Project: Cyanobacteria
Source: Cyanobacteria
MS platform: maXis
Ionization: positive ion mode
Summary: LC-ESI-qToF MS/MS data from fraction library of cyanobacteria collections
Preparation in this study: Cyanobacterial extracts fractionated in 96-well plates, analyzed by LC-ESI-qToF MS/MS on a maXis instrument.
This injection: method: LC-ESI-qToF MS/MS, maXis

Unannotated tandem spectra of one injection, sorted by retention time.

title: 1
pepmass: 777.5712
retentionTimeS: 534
mass: [775.538,775.414,763.569,739.405,619.521,602.513,601.519,523.314,522.314,521.314,497.304,496.294,495.302,425.296,407.286,340.283,339.283,338.281,337.272,226.951,214.125,213.156,207.092,202.074,177.126,159.117,149.136,107.098]
intensity: [348,199,188,144,174,207,157,326,141,144,632,359,152,199,144,160,999,182,533,149,144,171,146,138,138,155,144,149]

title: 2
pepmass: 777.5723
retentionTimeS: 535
mass: [775.533,775.361,764.582,763.566,763.445,620.542,619.525,617.520,615.501,608.836,608.291,601.518,599.421,524.336,521.309,497.306,495.287,467.361,462.390,416.113,393.113,385.191,339.285,337.274,311.258,293.212,209.764,175.144]
intensity: [495,254,264,435,278,296,574,268,435,241,250,675,268,241,342,833,296,236,241,241,250,254,860,999,236,250,250,379]

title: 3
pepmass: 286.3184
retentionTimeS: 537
mass: [284.293,281.763,279.197,272.175,269.300,269.206,268.305,266.259,258.759,255.113,245.158,244.151,241.946,241.148,233.122,220.934,211.147,211.032,200.093,197.003,192.186,185.045,173.131,147.827,112.091,110.105,102.093]
intensity: [999,37,27,38,29,27,36,30,32,30,42,30,31,34,30,45,28,33,27,40,27,35,49,39,27,29,32]

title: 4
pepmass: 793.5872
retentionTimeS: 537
mass: [791.534,789.492,656.318,619.548,619.499,617.480,616.492,601.525,571.531,533.280,530.215,499.369,483.326,471.226,437.220,422.167,403.212,338.182,337.271,319.181,313.274,275.198,239.233,231.064,176.986,161.093,151.119,134.008]
intensity: [546,577,474,577,628,463,999,711,484,525,494,453,474,484,453,536,525,453,505,463,690,443,443,597,505,494,876,577]

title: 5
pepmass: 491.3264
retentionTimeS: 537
mass: [488.824,488.354,478.164,449.439,436.721,435.225,433.268,410.764,348.154,345.715,329.246,328.041,327.213,300.105,288.917,287.127,273.079,243.133,237.233,223.064,211.055,201.161,191.181,183.001,179.940,177.978,171.121,91.056]
intensity: [633,716,699,749,816,783,666,966,716,916,649,749,616,749,766,999,916,666,832,916,916,716,649,683,749,616,766,616]

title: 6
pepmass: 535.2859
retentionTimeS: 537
mass: [533.366,518.340,508.278,507.265,506.206,493.328,492.315,491.313,464.284,448.224,447.220,436.268,434.242,410.776,406.211,397.260,389.209,382.166,323.208,255.103,247.867,239.236,237.077,231.070,227.145,215.101,206.088,174.096]
intensity: [578,347,347,355,347,693,859,900,429,355,999,347,462,421,347,495,339,429,372,372,429,405,454,429,347,380,462,405]

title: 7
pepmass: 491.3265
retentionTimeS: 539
mass: [489.342,484.267,471.382,460.339,451.302,434.798,413.204,379.309,358.754,358.249,340.213,337.188,328.233,295.767,277.222,251.146,248.177,245.080,239.113,212.190,199.031,188.131,171.999,156.034,147.027,141.011,135.050,117.067]
intensity: [844,637,637,672,706,620,689,655,861,999,620,810,655,741,844,793,775,706,741,844,689,723,672,982,706,861,689,620]

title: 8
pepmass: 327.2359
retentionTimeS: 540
mass: [286.318,285.293,284.293,284.267,283.262,283.151,266.256,265.247,248.243,243.134,238.148,230.943,228.202,205.193,187.157,178.164,166.842,142.122,141.163,136.123,135.826,135.110,130.094,128.113,127.153,125.134,110.105,101.060]
intensity: [291,321,388,321,298,283,999,306,350,343,380,440,365,358,365,306,328,418,358,358,425,350,276,313,365,268,328,283]

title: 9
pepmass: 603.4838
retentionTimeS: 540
mass: [601.522,601.409,600.718,595.121,593.356,585.468,571.446,468.298,442.321,434.213,362.238,357.232,340.225,339.221,337.272,333.082,329.243,329.095,322.216,321.207,307.169,301.168,278.141,276.199,204.885,177.116,173.129,171.061]
intensity: [171,299,100,119,86,125,100,104,86,88,90,136,217,311,81,88,86,86,209,999,86,84,81,86,90,113,98,82]

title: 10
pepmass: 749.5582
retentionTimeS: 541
mass: [747.446,747.367,741.447,730.843,652.440,643.453,589.477,587.461,586.446,585.464,579.476,511.265,489.260,465.361,403.104,385.313,339.300,327.239,295.236,286.187,282.165,266.259,241.161,216.157,181.125,176.148,175.067,163.105]
intensity: [898,623,651,768,637,637,768,985,941,999,695,623,637,637,782,623,651,680,724,680,623,608,608,608,680,623,651,608]

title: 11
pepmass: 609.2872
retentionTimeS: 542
mass: [607.320,606.381,589.445,572.398,572.222,571.398,545.176,545.139,543.152,517.335,478.234,475.157,449.216,435.225,402.238,364.233,328.333,328.229,327.224,325.204,307.078,306.688,305.163,275.277,274.119,250.109,184.069,117.089]
intensity: [66,71,68,68,68,169,68,65,89,63,71,69,72,72,71,72,65,367,999,118,65,68,63,74,66,63,81,85]

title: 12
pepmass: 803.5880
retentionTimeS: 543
mass: [801.553,801.541,799.589,785.482,663.399,591.310,589.488,524.319,523.320,522.312,521.307,498.311,495.290,440.155,340.294,339.284,337.274,312.257,299.144,290.143,262.167,261.104,253.133,227.004,186.119,177.158,121.111,101.022]
intensity: [151,242,117,168,111,111,111,342,827,413,999,121,113,113,147,197,160,113,117,104,104,108,106,149,121,111,113,106]

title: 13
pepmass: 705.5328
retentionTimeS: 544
mass: [703.526,703.372,699.449,634.438,564.303,547.324,544.460,538.158,533.427,525.227,524.311,521.280,498.911,462.407,462.343,390.254,357.330,340.279,324.924,291.188,286.079,241.136,226.951,221.150,189.010,173.055,136.011,107.962]
intensity: [512,999,475,475,573,549,463,524,609,573,488,560,488,597,536,475,500,707,573,536,451,512,475,560,549,512,646,451]

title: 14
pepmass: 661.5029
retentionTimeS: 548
mass: [658.897,658.508,646.522,641.504,620.784,612.383,597.414,521.250,484.785,449.545,439.329,434.811,428.819,392.282,381.298,370.221,342.132,303.237,301.904,301.210,271.087,263.139,256.179,237.145,215.146,206.032,203.151,175.146]
intensity: [567,864,679,999,543,493,777,666,555,530,679,543,641,703,530,679,481,567,629,493,518,555,493,580,592,567,555,962]

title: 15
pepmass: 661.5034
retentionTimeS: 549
mass: [658.774,656.937,627.725,601.416,594.209,591.317,591.249,590.543,524.471,477.277,423.361,378.197,340.261,329.327,297.127,279.231,264.127,263.119,259.204,257.110,234.102,217.156,199.213,198.111,180.186,178.090,172.125,144.077]
intensity: [611,582,805,626,671,686,626,716,850,686,596,656,582,596,582,999,582,611,582,716,582,865,656,641,671,686,835,671]

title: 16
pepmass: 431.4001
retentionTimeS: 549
mass: [429.281,428.394,414.379,413.377,396.371,395.365,390.707,382.311,297.252,227.182,226.950,220.213,220.181,215.172,213.165,207.101,205.093,194.029,191.189,189.128,161.131,158.107,143.094,139.106,129.071,123.084,107.088,105.075]
intensity: [105,116,156,999,128,417,101,101,163,103,261,101,116,169,116,103,113,101,109,109,235,105,109,124,116,103,126,120]

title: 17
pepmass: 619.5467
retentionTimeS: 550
mass: [617.459,602.522,601.518,532.730,526.433,508.049,486.377,485.370,413.771,379.107,366.310,364.173,362.068,345.353,340.291,339.288,338.273,337.272,323.254,319.697,229.200,217.124,206.129,167.146,111.134,109.100,97.083,97.064]
intensity: [999,106,343,84,75,76,81,118,81,87,87,69,79,73,103,379,191,184,69,79,79,72,72,84,76,96,100,85]

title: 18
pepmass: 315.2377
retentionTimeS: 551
mass: [313.271,313.088,298.267,295.284,292.201,291.198,290.194,289.079,281.189,272.263,269.174,268.263,262.035,261.220,248.908,241.956,237.105,232.889,202.179,191.060,177.097,175.098,166.097,141.996,125.090,109.103]
intensity: [999,599,626,466,652,639,572,466,599,453,945,519,586,639,572,466,479,519,559,839,746,586,572,493,572,599]

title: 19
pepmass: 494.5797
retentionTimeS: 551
mass: [491.397,491.363,489.268,476.342,473.211,451.319,441.220,424.350,406.327,405.269,395.160,379.258,358.234,349.132,336.793,317.222,315.240,296.205,288.920,282.084,270.310,233.034,226.830,209.165,201.054,200.079,168.063,115.108]
intensity: [617,793,646,720,632,646,676,734,602,793,646,632,808,573,779,602,573,690,999,808,573,632,764,793,617,646,632,602]

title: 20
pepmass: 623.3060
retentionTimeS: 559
mass: [621.572,620.422,620.383,603.513,602.512,577.280,574.284,573.250,560.806,546.254,545.246,503.241,499.310,477.232,465.223,459.208,357.338,352.900,339.290,337.267,329.655,310.140,263.124,257.186,242.151,226.096,158.971,137.127]
intensity: [555,999,828,616,666,898,525,585,505,969,585,636,818,828,515,777,525,788,908,656,515,605,535,515,535,605,565,515]

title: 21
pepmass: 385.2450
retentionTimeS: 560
mass: [383.441,383.397,383.275,383.210,382.440,382.276,367.330,365.369,350.733,343.134,330.330,319.356,316.222,315.231,306.277,287.205,287.130,273.237,267.970,255.215,209.900,206.197,171.121,160.125,151.109,149.095,147.116,128.061]
intensity: [999,320,767,402,723,306,514,320,306,283,320,291,358,834,298,283,283,313,283,365,320,335,291,410,380,283,291,350]

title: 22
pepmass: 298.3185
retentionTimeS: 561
mass: [284.211,280.842,280.299,267.169,259.089,258.269,257.265,256.263,253.266,214.915,213.862,159.112,139.059,116.861,65.964,56.966]
intensity: [47,41,40,41,45,28,223,999,29,29,38,28,33,33,31,34]

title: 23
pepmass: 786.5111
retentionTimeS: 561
mass: [784.412,783.541,782.542,782.401,770.534,754.499,753.488,752.495,743.394,660.834,545.329,531.307,527.469,517.358,509.089,504.198,345.208,341.312,337.237,332.298,313.278,305.135,279.124,249.116,221.133,210.090,189.090,177.092]
intensity: [539,556,764,426,521,695,400,999,487,400,417,460,382,443,426,469,443,487,382,374,374,452,374,400,478,521,374,417]

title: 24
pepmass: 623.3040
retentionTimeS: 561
mass: [621.416,620.511,619.538,609.422,606.270,605.275,602.520,581.469,574.241,573.248,553.422,546.258,545.246,535.274,517.265,486.209,485.217,477.223,465.400,459.210,444.231,397.264,373.175,339.287,337.274,256.281,226.950,97.066]
intensity: [274,242,252,256,372,714,303,224,278,573,195,249,999,202,216,256,303,198,202,281,263,188,249,415,249,191,238,274]

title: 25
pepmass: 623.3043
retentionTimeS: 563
mass: [607.375,607.284,606.281,605.273,591.258,574.249,573.244,547.257,546.259,545.251,536.272,535.266,531.229,517.258,514.230,507.246,504.246,504.206,503.249,500.212,493.257,486.208,477.232,476.224,475.200,459.214,421.251,339.288]
intensity: [97,106,260,512,113,333,323,141,357,999,155,230,126,107,204,106,136,110,107,92,129,106,129,95,95,170,109,121]

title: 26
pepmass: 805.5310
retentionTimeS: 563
mass: [803.564,803.483,787.492,679.398,678.440,678.389,677.384,671.403,579.311,567.306,553.277,539.274,526.278,523.317,521.304,508.156,496.297,493.287,429.169,402.150,385.180,371.163,315.103,301.090,248.133,186.029,140.101,109.103]
intensity: [999,109,113,134,111,328,510,167,109,109,138,113,111,192,109,109,115,144,142,155,109,109,128,226,105,105,111,117]

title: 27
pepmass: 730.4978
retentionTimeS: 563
mass: [728.482,728.004,727.039,692.148,683.369,527.328,509.413,494.558,480.229,472.883,471.370,435.072,433.368,407.110,385.235,375.231,375.123,371.083,349.203,342.202,330.270,276.176,249.147,195.083,190.911,161.131,158.966,133.084]
intensity: [862,999,589,602,547,807,534,575,589,575,629,739,520,547,876,561,616,616,589,643,561,684,589,575,602,547,602,520]

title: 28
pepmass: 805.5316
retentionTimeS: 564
mass: [803.564,787.493,760.471,759.469,738.524,720.438,719.425,695.411,681.414,678.387,677.394,670.386,667.397,637.387,586.294,567.310,554.304,551.282,521.311,497.297,496.292,495.289,415.163,385.186,373.108,337.277,208.096,184.029]
intensity: [999,174,134,159,110,108,272,153,211,134,184,123,224,262,105,151,181,144,189,232,131,392,139,232,161,115,116,168]

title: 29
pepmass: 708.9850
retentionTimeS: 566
mass: [707.473,707.310,706.986,706.558,706.487,705.558,705.499,705.478,697.973,692.928,621.279,518.246,509.346,506.269,486.772,432.105,431.109,416.999,399.087,349.311,336.228,326.210,318.205,311.257,293.129,223.177,187.147,175.096]
intensity: [727,454,999,454,535,454,747,525,434,434,605,454,444,444,434,454,444,444,424,515,494,575,615,414,494,454,464,454]

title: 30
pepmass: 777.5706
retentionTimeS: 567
mass: [775.537,774.532,761.482,679.416,651.370,613.474,606.777,601.510,566.245,547.432,547.302,525.251,523.326,496.288,495.289,493.141,417.987,397.142,361.091,353.306,321.251,311.256,309.129,278.204,163.075,145.043,135.114,105.065]
intensity: [424,600,309,285,636,563,285,376,273,473,339,273,581,539,999,279,309,273,285,279,321,509,321,327,291,309,279,285]
